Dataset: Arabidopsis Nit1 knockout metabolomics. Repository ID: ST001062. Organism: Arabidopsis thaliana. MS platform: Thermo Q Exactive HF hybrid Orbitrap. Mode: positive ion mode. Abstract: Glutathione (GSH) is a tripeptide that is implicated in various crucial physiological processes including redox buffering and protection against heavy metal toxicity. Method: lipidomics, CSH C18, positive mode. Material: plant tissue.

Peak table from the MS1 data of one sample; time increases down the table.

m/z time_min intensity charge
744.6661 9.31 6.1e5 -
395.2950 9.31 5.5e5 -
131.1625 9.32 2.6e6 -
873.6947 9.32 2.5e6 1
679.6188 9.32 1.5e6 1
543.4932 9.32 1.0e6 1
995.8618 9.32 9.2e5 -
421.3105 9.32 7.2e5 -
395.3675 9.32 7.1e5 -
794.6786 9.32 5.9e5 1
663.4547 9.32 5.7e5 -
786.7491 9.34 2.7e6 1
880.7191 9.35 1.9e6 1
706.6508 9.35 3.0e6 1
885.6745 9.37 6.5e5 1
994.8587 9.39 1.0e6 -
999.8155 9.39 8.3e5 -
131.1625 9.42 2.2e6 1
214.1021 9.42 1.4e6 -
644.5984 9.44 9.0e5 1
226.9516 9.47 8.0e5 -
613.5718 9.47 5.4e5 1
413.2667 9.48 3.7e6 1
160.0759 9.48 1.7e6 -
324.2173 9.48 1.1e6 1
786.7485 9.48 1.1e6 1
1190.3193 9.48 7.2e5 1
543.4933 9.48 6.2e5 1
317.1151 9.48 6.2e5 -
1188.3195 9.48 5.8e5 1
716.6713 9.48 5.4e5 -
279.1774 9.48 5.3e5 -
131.1625 9.49 2.3e6 -
216.9229 9.51 6.8e5 -
1000.8184 9.51 6.4e5 1
836.7289 9.51 6.3e5 1
1024.8700 9.51 5.7e5 1
704.7078 9.54 3.6e6 1
896.7882 9.54 1.8e6 1
743.6480 9.54 1.4e6 1
387.3990 9.54 9.7e5 1
483.4928 9.54 8.0e5 1
415.4303 9.54 7.4e5 1
180.6761 9.54 6.3e5 -
167.0340 9.54 5.7e5 -
966.8634 9.54 5.4e5 1
327.3048 9.54 5.4e5 1
1068.3501 9.55 1.9e6 1
214.1055 9.55 5.5e5 -
214.1013 9.57 1.1e6 -
1021.7994 9.58 2.5e6 1
679.6184 9.58 1.3e6 -
369.3519 9.58 7.5e5 1
982.8104 9.58 5.5e5 1
981.8058 9.58 5.4e5 -
780.6666 9.59 1.2e6 1
749.6241 9.59 8.5e5 1
772.6974 9.59 2.3e6 1
676.6037 9.59 1.8e6 -
477.4460 9.59 1.6e6 1
681.5592 9.63 1.4e6 1
381.3520 9.63 1.3e6 1
133.5901 9.63 1.1e6 3
677.6071 9.63 1.0e6 -
777.6529 9.63 1.0e6 1
133.7013 9.63 1.0e6 3
133.8122 9.63 8.3e5 -
969.8042 9.63 6.2e5 -
163.1330 9.64 1.8e6 -
413.2666 9.65 2.9e6 1
795.6118 9.65 2.4e6 1
812.6384 9.65 2.4e6 1
817.5942 9.65 1.0e6 1
720.7029 9.65 7.8e5 1
1041.8257 9.65 6.1e5 1
383.3312 9.65 5.4e5 1
1036.8709 9.65 6.7e5 1
658.6141 9.66 9.1e5 1
687.6067 9.66 5.3e5 1
214.1016 9.69 1.3e6 -
875.7109 9.70 3.6e6 1
901.7266 9.70 3.3e6 1
611.5559 9.70 6.5e5 -
141.0006 9.71 4.5e6 -
214.0803 9.72 1.5e6 -
994.8596 9.73 2.4e6 1
964.8493 9.73 7.0e5 1
680.6221 9.73 6.4e5 -
999.8151 9.74 1.7e6 1
704.6353 9.76 1.1e6 -
367.3363 9.76 1.1e6 -
812.7289 9.76 9.2e5 1
709.5905 9.76 7.0e5 1
922.7868 9.79 7.5e5 1
708.6661 9.79 6.1e5 1
247.1668 9.79 6.0e5 -
684.6575 9.81 6.3e5 -
857.7519 9.84 4.2e6 1
834.7863 9.84 1.6e6 1
676.6040 9.84 1.1e6 1
